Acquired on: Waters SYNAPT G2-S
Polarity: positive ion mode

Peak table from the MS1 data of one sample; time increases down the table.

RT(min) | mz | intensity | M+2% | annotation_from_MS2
1.99 | 326.160 | 3.7e3 | - |
1.99 | 258.077 | 3.3e3 | - |
1.99 | 383.095 | 3.3e3 | - |
1.99 | 246.076 | 3.2e3 | - |
1.99 | 251.103 | 3.1e3 | - |
1.99 | 238.108 | 3.1e3 | - |
1.99 | 341.122 | 2.9e3 | - |
1.99 | 206.081 | 2.8e3 | - |
1.99 | 366.118 | 2.8e3 | - |
1.99 | 453.099 | 2.8e3 | - |
2.05 | 317.120 | 6.0e4 | - |
2.05 | 185.081 | 3.6e4 | - |
2.05 | 288.180 | 2.0e4 | - |
2.05 | 153.055 | 1.5e4 | - |
2.05 | 261.124 | 1.1e4 | - |
2.05 | 327.141 | 9.1e3 | - |
2.05 | 237.074 | 8.5e3 | - |
2.05 | 241.105 | 8.0e3 | - |
2.05 | 125.060 | 7.5e3 | - |
2.05 | 165.054 | 6.2e3 | - |
2.05 | 195.065 | 6.1e3 | - |
2.05 | 273.094 | 5.8e3 | - |
2.05 | 236.128 | 5.2e3 | - |
2.05 | 252.086 | 5.1e3 | - |
2.05 | 425.105 | 5.1e3 | - |
2.05 | 425.143 | 4.9e3 | - |
2.05 | 411.127 | 4.8e3 | - |
2.05 | 134.097 | 4.8e3 | - |
2.05 | 427.157 | 4.5e3 | - |
2.05 | 301.086 | 4.3e3 | - |
2.05 | 409.111 | 4.1e3 | - |
2.05 | 164.071 | 3.3e3 | - |
2.05 | 194.081 | 3.1e3 | - |
2.05 | 428.196 | 3.1e3 | - |
2.05 | 441.172 | 3.1e3 | - |
2.05 | 427.120 | 2.9e3 | - |
2.05 | 417.136 | 2.7e3 | - |
2.13 | 146.061 | 3.7e4 | - |
2.13 | 383.131 | 3.2e4 | - |
2.13 | 197.129 | 2.5e4 | - |
2.13 | 243.120 | 1.3e4 | - |
2.13 | 239.090 | 1.1e4 | - |
2.13 | 263.102 | 7.6e3 | - |
2.13 | 199.022 | 7.6e3 | - |
2.13 | 225.074 | 7.4e3 | - |
2.13 | 207.101 | 7.4e3 | - |
2.13 | 379.099 | 6.9e3 | - |
2.13 | 127.040 | 5.7e3 | - |
2.13 | 193.049 | 5.7e3 | - |
2.13 | 311.147 | 5.6e3 | - |
2.13 | 152.071 | 5.1e3 | - |
2.13 | 197.080 | 4.6e3 | - |
2.13 | 423.089 | 4.6e3 | - |
2.13 | 403.157 | 4.5e3 | - |
2.13 | 365.084 | 4.1e3 | - |
2.13 | 214.087 | 4.0e3 | - |
2.13 | 369.115 | 3.5e3 | - |
2.13 | 211.094 | 3.4e3 | - |
2.13 | 276.085 | 3.4e3 | - |
2.13 | 163.076 | 3.2e3 | - |
2.13 | 165.091 | 2.9e3 | - |
2.13 | 343.137 | 2.8e3 | - |
2.13 | 135.081 | 2.7e3 | - |
2.19 | 381.115 | 1.8e4 | - |
2.19 | 245.092 | 1.5e4 | - |
2.19 | 144.081 | 1.5e4 | - |
2.19 | 395.094 | 1.5e4 | - |
2.19 | 147.045 | 1.4e4 | - |
2.19 | 340.175 | 9.3e3 | - |
2.19 | 310.165 | 8.0e3 | - |
2.19 | 179.071 | 7.6e3 | - |
2.19 | 192.066 | 7.1e3 | - |
2.19 | 217.098 | 6.8e3 | - |
2.19 | 203.082 | 6.3e3 | - |
2.19 | 351.069 | 5.7e3 | - |
2.19 | 423.127 | 5.5e3 | - |
2.19 | 119.050 | 5.1e3 | - |
2.19 | 133.103 | 5.1e3 | - |
2.19 | 219.064 | 4.1e3 | - |
2.19 | 225.123 | 4.0e3 | - |
2.19 | 177.165 | 3.4e3 | - |
2.19 | 119.086 | 3.4e3 | - |
2.19 | 181.087 | 3.1e3 | - |
2.27 | 130.051 | 1.0e6 | - |
2.27 | 182.097 | 7.6e5 | - |
2.27 | 265.119 | 6.6e5 | - | C13H16N2O4 [M+H]+
2.27 | 167.073 | 2.5e5 | - |
2.27 | 248.092 | 1.9e5 | - |
2.27 | 136.076 | 1.5e5 | - |
2.27 | 129.067 | 1.3e5 | - |
2.27 | 247.108 | 1.1e5 | - |
2.27 | 147.077 | 7.1e4 | - |
2.27 | 220.097 | 2.3e4 | - |
2.27 | 166.065 | 1.5e4 | - |
2.27 | 300.180 | 1.1e4 | - |
2.27 | 220.061 | 9.6e3 | - |
2.27 | 243.134 | 9.5e3 | - |
2.27 | 174.055 | 2.8e3 | - |
2.33 | 118.066 | 4.4e5 | - |
2.33 | 265.117 | 9.2e4 | - | C13H16N2O4 [M+H]+
